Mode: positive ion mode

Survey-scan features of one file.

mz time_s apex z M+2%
115.971 5 7.1e0 - -
131.974 5 6.1e0 - -
100.939 7 5.9e0 - -
159.966 10 1.2e1 - -
143.957 11 2.0e1 - -
102.096 11 8.0e0 - -
146.942 12 8.1e0 - -
130.966 13 4.6e1 1 -
258.885 13 1.3e1 - -
135.950 14 1.5e1 - -
149.960 14 5.9e0 - -
158.006 15 1.8e1 - -
102.014 15 1.0e1 - -
112.955 16 1.1e1 - -
106.997 17 5.7e0 - -
186.959 17 3.3e1 - -
145.929 17 2.7e1 - -
130.013 17 8.1e0 - -
184.979 18 9.1e0 - -
139.961 20 1.1e1 - -
117.939 21 2.8e1 - -
154.968 21 7.1e0 - -
143.962 22 2.3e1 - -
102.096 23 8.1e0 - -
107.947 24 9.0e0 - -
135.946 25 1.2e1 - -
142.962 26 1.3e1 - -
139.025 26 1.0e1 - -
112.960 26 1.5e1 - -
101.964 26 6.1e0 - -
114.964 28 1.5e1 - -
130.970 28 4.6e1 - -
118.946 28 1.3e1 - -
154.969 30 8.1e0 - -
112.963 31 1.1e1 - -
106.988 31 6.1e0 - -
145.939 32 3.3e1 - -
281.052 32 6.8e0 - -
128.951 32 3.8e1 - -
157.999 32 1.5e1 - -
107.951 33 6.1e0 - -
143.957 34 2.5e1 - -
112.958 34 1.5e1 - -
186.955 36 2.4e1 - -
142.962 36 1.4e1 - -
135.948 36 1.3e1 - -
130.008 37 9.1e0 - -
163.944 37 7.6e0 - -
117.936 38 3.0e1 - -
128.950 39 3.4e1 - -
143.961 39 2.5e1 - -
115.973 39 5.9e0 - -
157.032 41 7.1e0 - -
129.031 42 4.8e1 - -
673.832 42 4.8e1 - -
612.875 42 3.4e1 - -
452.900 42 2.0e1 - -
481.856 42 1.9e1 - -
156.017 42 1.7e1 - -
110.265 42 1.6e1 - -
124.042 42 8.7e0 - -
100.025 43 4.8e1 - -
524.900 43 4.8e1 - -
123.043 43 2.8e1 - -
115.990 43 2.7e1 - -
116.988 43 2.6e1 - -
132.997 43 2.6e1 - -
327.899 43 2.5e1 - -
441.880 43 2.1e1 - -
704.772 43 1.2e1 - -
107.962 43 8.1e0 - -
269.949 43 3.5e1 - -
529.862 43 3.3e1 - -
152.039 43 2.7e1 - -
127.024 43 7.1e0 - -
444.831 44 3.6e1 - -
272.949 44 1.8e1 - -
1014.548 46 4.5e1 - -
1198.420 47 5.1e1 - -
1386.352 47 5.0e1 - -
1291.381 47 3.5e1 - -
1496.288 47 3.4e1 - -
131.056 50 2.9e1 - -
120.067 51 4.8e1 - -
472.844 52 3.6e1 - -
109.030 52 1.0e1 - -
118.087 52 4.8e1 - -
127.040 52 4.7e1 - -
259.018 53 8.0e0 - -
491.185 56 5.0e1 - -
111.044 56 2.8e1 - -
1080.272 56 4.9e1 - -
883.749 56 4.3e1 - -
541.636 56 3.7e1 - -
133.064 56 3.3e1 - -
109.029 57 4.7e1 - -
112.053 57 4.5e1 - -
115.038 57 3.4e1 - -
133.060 57 3.2e1 - -
1049.320 57 2.6e1 - -
